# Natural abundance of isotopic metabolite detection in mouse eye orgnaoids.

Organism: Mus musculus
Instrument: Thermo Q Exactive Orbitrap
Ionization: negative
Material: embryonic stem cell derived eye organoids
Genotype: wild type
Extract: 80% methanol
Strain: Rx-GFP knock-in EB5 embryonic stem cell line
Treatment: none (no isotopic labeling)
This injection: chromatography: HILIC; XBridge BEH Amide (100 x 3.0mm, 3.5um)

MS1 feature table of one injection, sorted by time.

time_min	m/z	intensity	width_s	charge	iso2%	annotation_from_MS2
7.95	158.0822	1.9e6	37	-	-
7.95	218.1211	1.5e6	27	1	-
7.95	218.0919	1.5e6	10	-	-
7.95	172.0979	1.4e6	27	-	-
7.95	184.0203	1.2e6	13	-	-
7.97	125.0010	1.3e7	31	1	34
7.97	131.0905	3.8e6	6	-	-
8.00	215.0327	2.5e6	16	1	34
8.00	146.0458	2.3e6	18	-	-
8.00	190.0720	2.1e6	11	-	-
8.03	218.1032	2.9e8	11	1	1
8.03	254.0799	4.9e7	10	1	32	C9H17NO5 [M+Cl]-
8.03	187.0419	1.5e7	10	1	-
8.03	221.0121	5.8e6	10	1	-
8.03	89.0018	4.2e6	11	-	-
8.03	130.0509	3.7e6	14	1	9
8.03	186.0455	3.6e6	10	-	-
8.03	160.0615	3.0e6	14	1	-
8.03	145.0617	2.3e6	40	-	-	C5H9N2O3-
8.03	293.0331	1.5e6	8	-	-
8.03	128.0402	1.3e6	40	-	-
8.06	89.0248	1.4e9	8	1	1
8.06	116.0715	6.0e6	6	-	-	C5H10NO2-
8.06	108.9018	4.3e6	14	-	-
8.06	142.0508	2.1e6	45	-	-
8.06	131.0712	2.0e6	40	-	-
8.06	77.0156	1.7e6	48	-	-
8.06	116.0352	1.4e6	45	-	-
8.08	92.0350	7.1e7	11	-	-
8.08	90.0282	5.0e7	13	-	-
8.08	89.0277	1.1e7	21	1	72
8.08	89.0225	1.1e7	16	-	-
8.08	89.0474	6.6e6	11	1	-
8.08	89.0210	4.8e6	16	-	-
8.08	110.8988	2.9e6	11	-	-
8.08	146.9829	1.2e6	10	-	-
8.08	201.0381	1.1e6	11	-	-
8.11	89.0248	1.5e9	23	1	1
8.11	130.0820	1.0e6	11	-	-
8.14	90.0282	4.6e7	23	-	-
8.14	89.0152	1.8e6	10	-	-
8.14	74.0248	1.2e6	11	-	-
8.16	111.0199	2.0e6	47	-	-
8.16	89.0202	1.9e6	24	-	-
8.16	219.0773	1.4e6	23	1	-
8.16	269.0874	1.3e6	8	-	-
8.16	130.0823	1.2e6	13	-	-
8.19	130.0872	2.3e8	37	1	-	C6H12NO2-
8.19	148.0437	5.5e7	13	1	4
8.19	164.0717	1.3e7	32	1	-	C9H11NO2 [M-H]-
8.19	217.0118	7.8e6	19	-	-
8.19	162.9569	6.1e6	18	1	37
8.19	276.0312	3.7e6	10	1	8
8.19	253.9990	3.4e6	23	1	35
8.19	221.9762	2.0e6	10	-	-
8.19	258.0746	2.0e6	13	1	-
8.19	74.0248	1.5e6	14	-	-
8.19	204.0198	1.1e6	10	-	-
8.19	143.0542	1.1e6	32	-	-
8.22	92.0350	7.2e7	10	-	-
8.22	105.0380	8.0e6	18	-	-
8.22	114.0559	7.9e6	14	-	-
8.22	263.0969	4.0e6	8	1	-
8.22	89.0477	4.0e6	8	-	-
8.22	87.0092	3.4e6	26	-	-
8.22	130.0923	1.8e6	35	-	-
8.22	130.0913	1.6e6	29	-	-
8.22	127.0512	1.5e6	42	-	-
8.24	129.0557	1.8e7	27	-	-
8.24	246.0205	6.1e6	11	1	7
8.24	89.0025	4.2e6	13	-	-
8.24	303.0785	2.7e6	10	1	10
8.24	117.0556	2.3e6	32	1	-
8.24	399.0966	1.9e6	27	1	-
8.24	103.0406	1.8e6	31	-	-
8.24	115.0399	1.5e6	22	-	-
8.24	285.1219	1.3e6	26	1	-
8.27	308.0540	3.5e6	27	1	8
8.27	89.0470	3.2e6	13	-	-
8.27	89.1130	3.1e6	10	-	-
8.27	88.9360	2.1e6	13	-	-
8.27	121.0294	1.3e6	39	-	-
8.27	220.0217	1.1e6	26	-	-
8.32	228.0642	4.6e6	29	-	-
8.32	142.9751	2.5e6	29	-	-
8.32	89.0029	2.2e6	8	-	-
8.35	190.0112	1.4e6	27	-	-
8.38	89.0248	6.0e8	13	-	-
8.40	92.0350	5.2e7	18	-	-
8.40	200.0329	1.1e6	24	-	-
8.40	272.1096	1.1e6	23	-	-
8.43	190.0042	3.4e6	26	1	46
8.43	134.9433	1.3e6	29	-	-
8.46	88.0409	1.2e7	10	1	2
8.46	116.0750	2.7e6	24	1	12
8.46	116.0671	2.6e6	13	-	-
8.46	116.0771	1.3e6	26	-	-
8.48	116.0716	4.0e8	29	1	-	C5H10NO2-
8.48	117.0749	2.1e7	29	-	-
8.48	187.0014	1.8e7	29	1	7
8.48	271.1063	1.1e7	21	-	-
8.48	244.0590	6.4e6	26	-	-
8.48	134.0471	2.2e6	43	1	14
8.48	433.0786	1.4e6	21	1	16
8.51	180.0666	7.3e7	29	1	-	Tyrosine, C9H11NO3 [M-H]-
8.51	278.0435	1.6e7	21	1	6
8.51	132.9463	4.6e6	31	1	-
8.51	218.0222	4.5e6	19	1	-
8.51	376.0208	2.6e6	19	1	13
8.51	335.1014	2.3e6	23	1	-
8.51	167.0656	2.3e6	76	-	-
8.51	91.0510	2.1e6	53	-	-
8.51	315.9995	1.6e6	19	1	14
8.51	473.9975	1.3e6	18	-	-
8.51	605.9575	1.3e6	11	-	-
8.51	413.9769	1.1e6	16	-	-
8.54	156.9908	1.2e8	19	1	7
8.54	214.0486	5.6e7	19	1	6
8.54	352.9450	8.1e6	13	1	20
8.54	254.9675	5.4e6	14	1	13
8.54	410.0029	4.8e6	14	1	20
8.54	450.9219	3.9e6	11	1	28
8.54	116.0759	3.1e6	29	-	-
8.54	507.9794	2.6e6	14	1	29
8.54	548.8980	1.6e6	11	1	45
8.54	467.0606	1.4e6	16	1	27
8.54	116.1047	1.4e6	24	-	-
8.54	369.0839	1.3e6	18	1	17
8.56	90.0284	9.7e6	13	-	-
8.56	312.0256	3.7e6	16	1	13
8.56	226.0122	1.3e6	14	-	-
8.59	131.0906	7.4e6	21	-	-
8.59	116.0387	1.2e6	23	-	-
8.59	116.2031	1.2e6	16	-	-
8.59	212.0329	1.2e6	11	-	-
8.62	336.9709	3.8e6	8	1	-
8.62	394.0290	2.5e6	6	-	-
8.62	89.0278	2.4e6	13	1	-
8.62	434.9480	2.4e6	6	-	-
8.62	116.0674	2.3e6	24	-	-
8.62	116.0373	1.7e6	8	-	-
8.62	492.0055	1.4e6	6	-	-
8.62	360.0469	1.3e6	8	-	-
8.62	118.0758	1.2e6	29	-	-
8.64	238.9938	4.7e6	8	1	7
8.64	296.0518	2.8e6	8	-	-
8.64	418.9740	2.3e6	6	1	-
8.64	476.0314	1.1e6	6	-	-
8.64	89.0480	1.0e6	10	-	-
8.67	88.0409	9.0e6	24	-	-
8.67	320.9971	8.7e6	6	1	7
8.67	403.0003	8.2e6	8	1	6
8.67	262.0694	3.9e6	10	1	-
8.67	228.0852	3.4e6	11	1	-
8.67	378.0551	3.2e6	8	-	-
8.67	460.0580	3.0e6	6	1	-
8.67	500.9767	2.1e6	6	-	-
8.67	542.0601	2.0e6	8	-	-
8.67	174.0303	1.9e6	10	-	-
8.67	582.9810	1.6e6	6	-	-
8.67	664.9852	1.2e6	6	-	-
8.67	202.0485	1.1e6	8	-	-
8.70	198.0747	6.4e7	13	1	1
8.70	171.0275	3.2e7	52	1	-
8.70	280.0777	9.3e6	13	1	-
8.70	362.0810	7.6e6	11	1	-
8.70	255.1325	5.4e6	10	1	-
8.70	485.0030	4.9e6	14	1	6
8.70	444.0841	4.7e6	13	1	-
8.70	567.0074	4.0e6	32	1	10
8.70	649.0117	3.1e6	34	-	-
8.70	210.0382	2.8e6	14	1	-
8.70	201.0380	1.9e6	35	-	-
8.70	141.0098	1.7e6	21	-	-
8.70	146.9830	1.5e6	11	-	-
8.70	624.0669	1.3e6	6	-	-
8.70	337.1358	1.1e6	8	-	-
8.73	296.1350	1.0e7	11	1	2
8.73	116.9724	6.2e6	64	-	-
8.73	526.0864	3.1e6	14	1	-
8.73	113.0244	2.5e6	6	-	-
8.73	608.0906	2.3e6	13	1	-
8.73	118.9694	2.0e6	60	-	-
8.75	89.0249	2.2e8	23	-	-
8.75	174.0375	2.5e6	53	-	-
8.75	690.0978	1.7e6	13	1	-
8.75	772.1021	1.1e6	13	1	-
8.78	291.0072	1.2e6	56	1	-
8.81	212.0903	4.9e6	45	1	-
8.81	71.0138	4.4e6	10	-	-
8.81	141.0110	2.7e6	24	-	-
8.81	731.0160	2.0e6	31	-	-
8.81	128.0046	1.3e6	52	-	-
8.83	253.0304	3.5e6	52	-	-
8.83	335.0336	3.2e6	56	1	-
8.83	417.0368	2.6e6	48	-	-
8.83	499.0393	1.9e6	55	1	-
8.83	362.9817	1.4e6	63	-	-
8.83	141.0613	1.2e6	13	-	-
8.83	373.0108	1.2e6	53	-	-
8.86	127.0012	5.2e6	52	-	-
8.86	581.0436	1.3e6	60	1	-
8.86	141.1932	1.1e6	11	-	-
8.99	135.0300	1.3e6	16	1	-
9.02	179.0561	7.6e7	34	1	1
9.02	161.0455	1.2e7	19	1	-
9.02	119.0349	1.2e7	34	1	-
9.02	113.0244	7.6e6	24	-	-
9.02	143.0348	4.4e6	34	1	-
9.02	196.0589	4.4e6	23	-	-
9.02	321.0803	3.9e6	34	1	-
9.02	149.0454	1.9e6	32	1	-
9.05	239.0771	1.1e7	32	1	2
9.05	71.0139	6.9e6	18	1	-
9.05	215.0327	5.0e6	24	1	26
9.05	269.0876	3.5e6	34	-	-
9.05	131.0349	2.4e6	32	1	-
9.05	261.0589	1.3e6	34	1	-
9.07	89.0248	1.2e8	13	-	-
9.07	92.0350	1.0e7	14	-	-
9.07	112.0516	2.7e6	58	-	-
9.07	140.9727	1.2e6	23	-	-
9.10	141.0169	3.7e8	392	-	-
9.10	89.0248	1.1e8	5	-	-
9.10	223.0199	5.5e7	150	1	1
9.10	114.0560	1.4e7	60	-	-	C5H8NO2-
9.10	161.0455	1.4e7	14	1	-
9.10	101.0250	9.7e6	32	-	-
9.10	88.0408	4.8e6	16	-	-
9.13	141.0226	2.7e6	392	-	-
9.15	143.0210	2.7e6	392	-	-
9.18	141.0215	1.9e6	68	-	-
9.26	716.0458	2.9e6	66	-	-
9.26	140.9707	1.1e6	15	-	-
9.29	142.0202	1.5e7	392	1	-
9.29	141.0111	2.7e6	34	-	-
9.29	553.0361	1.5e6	69	1	-
9.29	61.2282	1.2e6	31	-	-
9.29	798.0503	1.2e6	61	-	-
9.40	89.0249	9.4e7	13	-	-
9.40	92.0350	9.1e6	34	-	-
9.40	879.0515	2.5e6	56	-	-
9.40	141.0617	1.4e6	44	-	-
9.40	141.0243	1.2e6	72	-	-
9.42	305.0230	7.1e7	147	1	-
9.42	387.0262	5.9e7	106	1	-
9.42	469.0292	4.3e7	71	-	-
9.42	551.0311	3.4e7	69	-	-
9.42	88.0408	4.8e6	10	-	-
9.42	471.0341	1.3e6	71	-	-
9.42	61.2282	1.3e6	23	-	-
9.42	280.9785	1.2e6	61	-	-
9.45	141.0114	2.5e6	24	-	-
9.50	195.0509	1.8e6	11	1	-
9.50	120.0124	1.7e6	27	-	-
9.53	633.0379	2.0e7	69	1	5
9.53	715.0424	1.5e7	63	-	-
9.53	470.0325	5.5e6	71	-	-
9.53	552.0346	5.0e6	71	-	-
9.53	797.0469	5.0e6	61	-	-
9.53	202.0155	2.6e6	24	1	-
9.53	307.0277	1.3e6	147	-	-
9.53	838.0508	1.1e6	43	-	-
9.64	141.0115	2.4e6	27	-	-
9.66	88.0408	8.0e6	19	-	-
9.66	170.0435	5.6e6	31	1	-
9.66	112.0516	4.0e6	24	-	-
9.66	190.0155	2.0e6	27	-	-
9.66	389.0312	1.5e6	103	-	-
9.66	334.0496	1.1e6	29	-	-
9.72	74.0248	3.0e6	6	-	-
9.75	416.0528	1.1e6	29	-	-
9.80	89.0248	7.7e7	11	-	-
9.83	117.0193	3.3e6	13	1	-
9.83	298.1144	1.4e6	19	1	-
9.83	108.0127	1.3e6	29	-	-
9.83	249.0525	1.2e6	16	-	-
9.88	364.0602	1.7e7	24	1	2
9.88	446.0632	1.5e7	24	1	3
9.88	528.0656	1.2e7	24	1	4
9.88	74.0248	8.0e6	11	-	-
9.88	610.0723	7.5e6	24	1	5
9.88	692.0768	5.1e6	24	1	6
9.88	774.0812	3.5e6	24	1	-
9.88	229.0803	2.7e6	18	1	-
9.88	669.1085	2.0e6	15	1	-
9.88	751.1159	1.4e6	16	1	-
9.91	200.0540	1.2e8	24	1	1
9.91	259.0909	6.8e7	18	1	1
9.91	341.0943	4.1e6	16	1	3
9.91	423.0973	3.6e6	18	1	4
9.91	176.0096	1.8e6	19	-	-
9.93	118.0509	1.0e8	23	1	1
9.93	282.0569	1.9e7	24	1	2
9.93	505.0997	3.4e6	16	1	4
9.93	230.0644	3.4e6	21	-	-
9.93	587.1042	2.4e6	18	1	5
9.93	141.0113	2.0e6	26	-	-
9.96	856.0861	1.1e6	24	-	-
9.99	89.0248	7.2e7	14	-	-
9.99	112.0516	3.9e6	18	-	-
10.01	116.9724	2.2e6	200	-	-
10.01	174.0408	1.5e6	11	-	-
10.09	215.0649	2.4e6	19	1	-
10.09	141.0111	2.2e6	21	-	-
10.20	89.0248	6.5e7	18	-	-
10.20	305.0785	1.2e6	13	-	-
10.23	164.0387	1.4e7	14	1	4	C5H10NO3S-
10.23	112.0515	3.8e6	18	-	-
10.23	328.0448	1.7e6	14	1	-
10.23	410.0482	1.6e6	14	1	-
10.23	492.0505	1.0e6	13	1	-
10.25	246.0415	8.8e6	13	1	4
10.25	145.0617	5.3e6	6	-	-
10.25	566.0442	2.5e6	27	1	6
10.25	648.0486	1.9e6	26	1	-
10.25	730.0529	1.5e6	26	1	8
10.28	133.0142	3.0e6	5	-	-	Malic acid, C4H6O5 [M-H]-
10.36	156.0278	2.3e7	24	1	1
10.36	402.0372	4.7e6	26	1	-
10.36	320.0339	4.7e6	24	1	3
10.36	133.0142	4.4e6	10	-	-	Malic acid, C4H6O5 [M-H]-
10.36	484.0398	3.5e6	27	1	4
10.36	414.0371	3.1e6	13	1	-
10.36	238.0307	2.9e6	23	1	-
10.36	578.0440	2.8e6	13	1	5
10.36	496.0396	2.7e6	13	1	-
10.36	141.0114	2.1e6	44	-	-
10.36	660.0482	1.9e6	13	1	-
10.36	742.0525	1.4e6	13	-	-
10.39	146.0458	4.0e7	14	1	1
10.39	74.0248	1.5e7	16	1	-
10.39	168.0278	9.7e6	11	1	-
10.39	250.0307	8.3e6	13	1	-
10.39	128.0353	6.1e6	18	1	-
10.39	228.0488	4.1e6	11	1	-
10.39	332.0339	3.5e6	14	1	-
10.42	245.0753	1.2e6	16	-	-
10.44	89.0248	7.8e7	5	-	-
10.44	74.0248	1.5e7	21	1	-
10.44	145.0618	1.3e7	18	1	-	Glutamine, C5H10N2O3 [M-H]-
10.44	227.0648	8.6e6	19	1	-
10.44	201.0492	2.2e6	13	-	-
10.44	309.0679	1.8e6	21	1	-
10.44	391.0711	1.7e6	19	1	-
10.44	127.0513	1.7e6	21	-	-
10.44	141.0122	1.7e6	16	-	-
10.44	473.0739	1.1e6	23	1	-
10.47	104.0359	2.7e7	8	-	-
10.47	92.0350	7.8e6	8	-	-
10.47	114.0560	6.2e6	203	-	-	C5H8NO2-
10.47	272.0861	1.5e6	15	-	-
10.52	216.0488	1.5e6	23	1	-
10.52	140.9723	1.1e6	42	-	-
10.55	89.0249	7.0e7	6	-	-
10.58	186.0383	5.4e7	21	1	1
10.58	231.0596	1.1e7	15	1	-
10.58	350.0446	7.8e6	19	1	3
10.58	132.0302	7.4e6	15	1	-
10.58	432.0478	6.6e6	19	1	-
10.58	596.0544	3.2e6	21	1	4
10.58	131.0462	1.4e6	16	1	-
10.58	236.0150	1.2e6	15	-	-
10.60	89.0248	7.5e7	11	-	-
10.60	104.0359	3.9e7	13	-	-
10.60	268.0412	6.6e6	21	1	-
10.60	514.0502	4.5e6	19	1	4
10.60	678.0614	2.4e6	19	1	6
10.60	760.0660	1.3e6	21	1	-
10.63	112.0515	3.9e6	10	-	-
10.63	281.0865	3.4e6	16	1	-
10.66	219.5624	1.5e6	11	2	-
10.71	154.0621	4.9e7	26	1	-	histidine, C6H9N3O2 [M-H]-
10.71	92.0350	7.9e6	8	-	-
10.71	318.0683	2.3e6	31	-	-
10.71	400.0715	1.7e6	26	-	-
10.71	482.0742	1.2e6	29	-	-
10.71	422.0536	1.1e6	27	1	-
10.74	236.0651	1.5e7	29	-	-
10.74	258.0469	2.0e6	27	1	-
10.74	340.0504	1.7e6	27	-	-
10.79	176.0441	1.2e6	26	-	-
10.82	214.0485	3.4e6	16	1	-
10.82	141.0116	1.9e6	24	-	-
10.82	237.0683	1.1e6	29	-	-
10.90	112.0515	4.8e6	13	-	-
11.03	141.0112	2.0e6	39	-	-
11.03	140.9722	1.1e6	34	-	-
11.06	96.9609	1.2e7	5	-	-
11.06	92.0350	7.5e6	14	-	-
11.11	692.9679	2.2e6	27	1	-
11.11	774.9725	1.4e6	27	-	-
11.11	141.0612	1.1e6	11	-	-
11.14	96.9609	7.6e7	6	-	-
11.14	528.9566	4.8e6	24	-	-
11.14	610.9634	3.1e6	26	-	-
11.20	752.8980	1.1e6	19	-	-
11.22	92.0350	8.6e6	10	-	-
11.22	588.8863	2.9e6	16	1	-
11.22	670.8904	1.8e6	19	1	11
